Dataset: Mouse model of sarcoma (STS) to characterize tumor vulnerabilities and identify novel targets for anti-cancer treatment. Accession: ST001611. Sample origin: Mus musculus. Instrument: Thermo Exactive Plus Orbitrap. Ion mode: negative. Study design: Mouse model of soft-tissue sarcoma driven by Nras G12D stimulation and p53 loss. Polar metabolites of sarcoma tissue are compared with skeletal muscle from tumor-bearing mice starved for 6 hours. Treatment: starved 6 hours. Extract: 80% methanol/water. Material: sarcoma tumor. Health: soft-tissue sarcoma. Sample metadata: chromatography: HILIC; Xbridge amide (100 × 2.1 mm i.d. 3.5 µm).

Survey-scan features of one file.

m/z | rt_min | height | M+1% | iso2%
196.011 | 1.57 | 5.5e4 | - | -
148.906 | 1.57 | 3.9e4 | - | -
164.900 | 1.57 | 3.6e4 | - | -
367.286 | 1.57 | 2.4e4 | - | -
431.139 | 1.57 | 1.9e4 | - | -
215.960 | 1.57 | 1.8e4 | - | -
241.054 | 1.57 | 1.7e4 | - | -
255.070 | 1.57 | 1.7e4 | - | -
118.904 | 1.60 | 1.8e5 | - | -
112.986 | 1.60 | 1.3e5 | - | -
277.145 | 1.60 | 5.5e4 | - | -
817.506 | 1.60 | 4.8e4 | 48 | -
867.520 | 1.60 | 3.0e4 | 38 | -
217.018 | 1.60 | 2.1e4 | - | -
202.018 | 1.60 | 1.9e4 | - | -
187.042 | 1.60 | 1.9e4 | - | -
180.879 | 1.60 | 1.8e4 | - | -
109.052 | 1.60 | 1.6e4 | - | -
233.013 | 1.60 | 1.4e4 | - | -
822.443 | 1.60 | 1.3e4 | - | -
75.009 | 1.60 | 1.3e4 | - | -
207.012 | 1.62 | 2.8e5 | 12 | -
126.905 | 1.62 | 2.3e5 | - | -
116.907 | 1.62 | 1.9e5 | - | -
155.002 | 1.62 | 9.4e4 | - | -
120.901 | 1.62 | 6.5e4 | - | -
213.012 | 1.62 | 5.6e4 | - | -
162.894 | 1.62 | 2.6e4 | - | -
203.002 | 1.62 | 2.6e4 | - | -
793.506 | 1.62 | 2.2e4 | - | -
279.996 | 1.62 | 2.2e4 | - | -
160.897 | 1.62 | 2.2e4 | - | -
820.523 | 1.62 | 2.1e4 | - | -
119.976 | 1.62 | 2.1e4 | - | -
218.997 | 1.62 | 2.0e4 | - | -
213.023 | 1.62 | 1.8e4 | - | -
176.984 | 1.62 | 1.6e4 | - | -
229.181 | 1.62 | 1.4e4 | - | -
123.020 | 1.62 | 1.2e4 | - | -
153.992 | 1.62 | 1.1e4 | - | -
146.908 | 1.64 | 2.8e5 | - | -
185.028 | 1.64 | 2.5e5 | 9 | -
148.907 | 1.64 | 1.2e5 | - | -
447.135 | 1.64 | 9.1e4 | 21 | -
334.076 | 1.64 | 7.6e4 | - | -
449.151 | 1.64 | 3.7e4 | - | -
463.343 | 1.64 | 3.5e4 | - | -
462.256 | 1.64 | 3.2e4 | - | -
241.144 | 1.64 | 2.4e4 | - | -
770.510 | 1.64 | 2.2e4 | - | -
196.025 | 1.64 | 1.8e4 | - | -
445.332 | 1.64 | 1.6e4 | - | -
254.982 | 1.67 | 2.2e5 | - | -
239.129 | 1.67 | 1.6e5 | - | -
199.007 | 1.67 | 1.4e5 | - | -
137.024 | 1.67 | 8.6e4 | - | -
243.197 | 1.67 | 5.2e4 | - | -
209.155 | 1.67 | 4.6e4 | - | -
461.328 | 1.67 | 3.4e4 | - | -
207.139 | 1.67 | 2.5e4 | - | -
149.945 | 1.67 | 2.5e4 | - | -
203.989 | 1.67 | 1.9e4 | - | -
154.064 | 1.67 | 1.8e4 | - | -
239.165 | 1.69 | 3.4e5 | 12 | -
317.212 | 1.69 | 2.9e5 | 24 | -
345.243 | 1.69 | 2.6e5 | - | -
116.934 | 1.69 | 2.5e5 | - | -
249.186 | 1.69 | 2.5e5 | - | -
275.202 | 1.69 | 2.3e5 | - | -
195.139 | 1.69 | 1.7e5 | - | -
239.202 | 1.69 | 1.4e5 | - | -
247.171 | 1.69 | 1.1e5 | - | -
171.012 | 1.69 | 1.0e5 | - | -
347.259 | 1.69 | 1.0e5 | - | -
323.260 | 1.69 | 9.9e4 | - | -
147.946 | 1.69 | 8.9e4 | - | -
355.264 | 1.69 | 7.9e4 | - | -
265.217 | 1.69 | 7.4e4 | - | -
103.957 | 1.69 | 4.4e4 | - | -
283.228 | 1.69 | 4.0e4 | - | -
171.103 | 1.69 | 4.0e4 | - | -
359.223 | 1.71 | 3.3e5 | 23 | -
124.991 | 1.71 | 3.2e5 | - | -
153.982 | 1.71 | 2.3e5 | - | -
223.134 | 1.71 | 2.0e5 | - | -
321.243 | 1.71 | 2.0e5 | - | -
213.186 | 1.71 | 1.9e5 | - | -
361.237 | 1.71 | 1.8e5 | - | -
211.170 | 1.71 | 1.7e5 | - | -
375.220 | 1.71 | 1.4e5 | - | -
236.106 | 1.71 | 1.2e5 | - | -
559.473 | 1.71 | 1.2e5 | - | -
96.960 | 1.71 | 1.2e5 | - | -
180.034 | 1.71 | 1.2e5 | - | -
167.979 | 1.71 | 1.1e5 | - | -
221.155 | 1.71 | 1.1e5 | - | -
771.522 | 1.71 | 8.8e4 | - | -
315.233 | 1.71 | 8.4e4 | - | -
291.196 | 1.71 | 7.7e4 | - | -
819.520 | 1.71 | 6.4e4 | - | -
